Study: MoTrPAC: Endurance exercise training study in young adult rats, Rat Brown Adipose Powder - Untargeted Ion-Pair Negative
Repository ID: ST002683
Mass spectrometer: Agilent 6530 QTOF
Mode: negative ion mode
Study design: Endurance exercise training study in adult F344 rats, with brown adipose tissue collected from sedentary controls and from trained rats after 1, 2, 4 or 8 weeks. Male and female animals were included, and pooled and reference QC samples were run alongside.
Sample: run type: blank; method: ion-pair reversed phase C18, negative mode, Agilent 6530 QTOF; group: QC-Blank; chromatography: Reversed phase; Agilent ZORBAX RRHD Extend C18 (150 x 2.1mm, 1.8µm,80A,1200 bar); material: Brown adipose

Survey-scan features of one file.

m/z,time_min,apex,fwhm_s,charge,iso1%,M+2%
529.331,14.39,7.6e3,5,-,-,-
350.111,14.39,6.1e3,4,-,-,-
309.142,14.42,5.1e3,11,1,25,-
382.116,14.46,3.8e4,9,1,21,7
467.090,14.46,2.6e4,9,1,20,7
552.065,14.46,2.4e4,9,1,21,14
722.013,14.46,1.8e4,10,1,26,12
976.942,14.46,1.1e4,10,-,-,-
1061.912,14.46,8.3e3,11,-,-,-
872.195,14.46,7.8e3,7,1,42,20
787.220,14.46,7.8e3,7,1,38,25
957.168,14.46,6.8e3,7,1,35,21
617.272,14.46,6.3e3,6,1,50,-
1042.141,14.46,5.3e3,7,1,43,34
1127.119,14.46,5.0e3,4,1,51,30
297.142,14.47,3.8e5,9,1,18,5
561.336,14.47,3.9e4,9,1,35,12
637.039,14.47,2.4e4,9,1,27,12
806.988,14.47,1.7e4,11,1,25,13
891.965,14.47,1.3e4,10,1,31,-
503.363,14.47,8.5e3,5,-,-,-
1146.887,14.47,8.1e3,10,1,34,-
389.294,14.47,7.2e3,43,1,36,-
702.247,14.47,6.5e3,7,1,38,-
794.926,14.51,5.2e3,5,-,-,-
472.323,14.51,4.9e3,5,1,31,-
205.153,14.52,2.9e4,5,1,16,-
231.934,14.52,8.9e3,41,-,-,-
388.232,14.54,9.5e3,4,-,-,-
283.229,14.57,6.3e3,5,-,-,-
327.184,14.59,2.1e4,48,-,-,-
309.164,14.59,1.1e4,5,-,-,-
1160.917,14.61,7.1e3,15,-,-,-
905.987,14.62,1.4e4,13,1,30,17
1075.945,14.62,8.8e3,13,-,-,-
505.330,14.62,5.0e3,6,-,-,-
576.360,14.64,2.7e4,10,-,-,-
821.011,14.64,1.9e4,13,1,23,13
567.088,14.64,6.9e3,10,-,-,-
844.921,14.64,6.5e3,5,-,-,-
301.158,14.66,5.7e4,5,1,26,8
361.177,14.66,5.1e4,5,1,28,10
557.413,14.66,7.6e3,6,1,36,-
731.285,14.66,5.9e3,8,-,-,-
737.036,14.66,5.4e3,8,1,48,-
323.160,14.66,4.9e3,14,1,33,-
421.218,14.67,1.4e4,5,1,29,-
311.160,14.69,7.5e5,10,1,21,6
396.135,14.69,8.2e4,10,1,20,8
575.357,14.69,7.9e4,10,-,-,-
481.110,14.69,4.1e4,10,1,22,9
566.085,14.69,3.5e4,11,-,-,-
645.307,14.69,2.2e4,8,1,44,18
815.258,14.69,1.6e4,8,1,40,24
900.232,14.69,1.5e4,9,1,39,21
985.208,14.69,1.1e4,9,1,40,20
353.192,14.69,8.0e3,5,-,-,-
496.295,14.69,5.6e3,31,1,39,-
651.065,14.71,2.9e4,6,1,23,11
736.036,14.71,2.1e4,13,-,-,-
623.330,14.71,1.8e4,4,1,41,17
730.283,14.71,1.8e4,8,-,-,-
577.360,14.71,9.6e3,10,-,-,-
1070.183,14.71,8.9e3,10,-,-,-
393.161,14.71,8.6e3,9,-,-,-
199.165,14.71,7.3e3,5,-,-,-
990.964,14.72,1.0e4,13,-,-,-
397.218,14.72,6.4e3,7,-,-,-
496.304,14.72,4.9e3,7,-,-,-
470.253,14.76,5.4e3,7,-,-,-
326.182,14.77,1.5e5,51,-,-,-
656.819,14.77,1.5e4,4,-,-,-
911.747,14.77,9.9e3,4,-,-,-
808.581,14.77,8.2e3,7,-,-,-
589.376,14.77,7.0e3,5,-,-,-
481.125,14.82,8.0e3,6,-,-,-
496.313,14.82,5.0e3,13,-,-,-
500.279,14.86,1.1e4,5,1,32,-
1005.006,14.86,1.0e4,13,1,32,17
325.185,14.87,5.2e5,11,-,-,-
326.193,14.87,2.2e5,163,1,19,-
410.162,14.87,5.4e4,11,-,-,-
293.179,14.87,2.0e4,5,1,16,-
590.393,14.87,1.7e4,11,-,-,-
407.188,14.89,5.6e3,11,1,26,-
666.098,14.89,5.4e3,12,-,-,-
1089.984,14.91,8.0e3,15,-,-,-
589.389,14.94,4.9e4,11,-,-,-
495.140,14.94,3.4e4,11,1,24,8
580.117,14.94,3.2e4,11,1,24,10
665.095,14.94,2.6e4,12,-,-,-
750.072,14.94,2.0e4,12,1,24,-
835.050,14.94,1.5e4,13,1,26,14
411.166,14.94,1.3e4,11,-,-,-
920.027,14.94,1.2e4,13,1,27,17
758.335,14.94,9.9e3,9,1,41,-
673.358,14.94,9.9e3,10,1,57,-
843.314,14.94,9.2e3,10,1,41,24
651.376,14.94,9.2e3,10,1,42,21
928.292,14.94,8.3e3,10,1,46,29
328.193,14.94,7.5e3,16,-,-,-
1013.269,14.94,6.9e3,10,1,52,27
591.393,14.94,6.0e3,11,1,24,-
1098.246,14.94,5.1e3,10,1,59,23
1174.962,14.96,6.8e3,14,-,-,-
718.417,15.02,3.2e4,5,1,47,15
655.421,15.02,8.5e3,5,1,57,16
657.336,15.06,8.1e3,7,1,32,-
671.352,15.07,1.5e4,6,1,30,-
339.200,15.09,1.1e5,12,1,20,7
603.405,15.09,1.0e4,12,1,41,12
337.205,15.09,9.0e3,5,1,14,-
679.110,15.09,7.2e3,12,-,-,-
594.133,15.12,8.3e3,12,-,-,-
307.195,15.12,5.0e3,6,-,-,-
573.423,15.16,5.9e3,6,1,34,-
849.065,15.17,5.9e3,12,-,-,-
424.178,15.19,1.4e4,12,-,-,-
509.155,15.19,9.7e3,12,-,-,-
764.087,15.19,6.4e3,13,1,26,14
381.232,15.19,6.1e3,5,-,-,-
934.043,15.19,4.8e3,13,1,36,-
673.369,15.24,1.1e4,5,1,43,-
713.354,15.24,8.4e3,5,1,34,-
544.328,15.26,2.6e4,5,1,30,9
687.384,15.26,1.2e4,6,1,35,-
478.295,15.26,5.5e3,6,1,45,20
481.332,15.26,5.3e3,5,1,40,-
557.322,15.32,6.8e4,7,1,29,6
146.966,15.32,4.2e4,154,-,-,-
554.347,15.32,2.5e4,6,1,28,8
812.254,15.32,1.3e4,6,1,30,7
642.300,15.32,1.1e4,6,1,31,-
897.232,15.32,1.1e4,5,1,32,-
727.276,15.32,6.6e3,6,1,34,-
1067.187,15.32,6.1e3,7,1,34,20
1152.164,15.32,5.0e3,6,1,34,-
227.202,15.34,2.5e4,5,1,12,-
982.210,15.34,7.1e3,6,1,39,-
321.211,15.39,5.6e3,5,-,-,-
583.336,15.44,7.5e3,7,1,43,-
729.385,15.46,6.7e3,6,1,34,-
253.217,15.52,1.2e4,9,1,23,-
599.320,15.54,1.5e4,6,1,27,8
241.217,15.56,7.9e3,6,1,21,-
303.233,15.59,4.9e3,5,-,-,-
473.283,15.61,4.2e4,5,1,33,-
982.992,15.62,5.6e5,4,1,22,4
980.017,15.62,2.2e5,4,1,23,4
279.233,15.69,3.4e4,6,1,20,-
241.218,15.69,8.5e3,6,-,-,-
494.299,15.82,6.0e3,162,-,-,-
389.309,15.85,1.1e4,152,-,-,-
250.145,15.90,5.6e3,5,-,-,-
480.310,15.97,5.5e3,6,1,27,-
585.352,16.02,1.2e4,7,1,32,-
571.854,16.04,2.6e4,153,-,-,-
401.899,16.04,1.9e4,154,-,-,-
255.233,16.09,4.5e5,6,1,17,2
340.210,16.09,3.3e4,6,1,19,-
337.236,16.09,3.1e4,6,1,20,-
511.472,16.09,2.1e4,5,1,34,6
533.455,16.09,1.1e4,5,1,43,-
437.144,16.09,7.4e3,7,1,19,42
422.213,16.09,5.7e3,6,1,23,-
741.809,16.15,2.5e4,153,-,-,-
953.041,16.19,5.1e3,130,-,-,-
281.249,16.22,7.4e4,6,1,20,-
366.227,16.22,5.5e3,5,-,-,-
363.252,16.24,6.2e3,6,1,23,-
911.764,16.25,2.5e4,149,-,-,-
826.787,16.25,2.4e4,151,-,-,-
656.832,16.27,2.4e4,152,-,-,-
996.742,16.27,2.3e4,131,-,-,-
486.876,16.27,2.2e4,153,-,-,-
1166.696,16.30,1.7e4,132,-,-,-
269.249,16.34,5.5e3,7,1,31,-
470.262,16.45,2.8e4,8,1,31,14
978.595,16.55,6.0e4,6,1,63,23
915.599,16.55,3.1e4,5,1,58,21
269.249,16.55,6.0e3,7,1,17,-
417.323,16.75,7.5e3,7,1,24,-
544.281,16.75,6.2e3,151,-,-,-
328.198,16.79,6.3e3,152,-,-,-
793.537,16.80,7.6e3,33,-,-,-
124.983,16.85,1.2e5,215,-,-,-
283.265,17.07,6.0e5,7,1,20,2
365.268,17.07,4.1e4,7,1,22,4
368.242,17.07,4.1e4,7,1,24,4
951.897,17.07,2.4e4,8,1,73,33
567.536,17.07,2.3e4,6,1,36,10
589.518,17.07,1.3e4,6,1,46,11
450.245,17.07,6.2e3,9,1,31,-
465.176,17.07,5.6e3,8,1,27,48
447.271,17.07,5.3e3,7,-,-,-
765.559,17.17,8.9e3,59,-,-,-
793.584,17.17,6.2e3,25,-,-,-
982.992,17.24,7.6e5,4,1,22,4
980.016,17.24,2.9e5,4,1,24,4
880.634,17.24,1.1e4,39,-,-,-
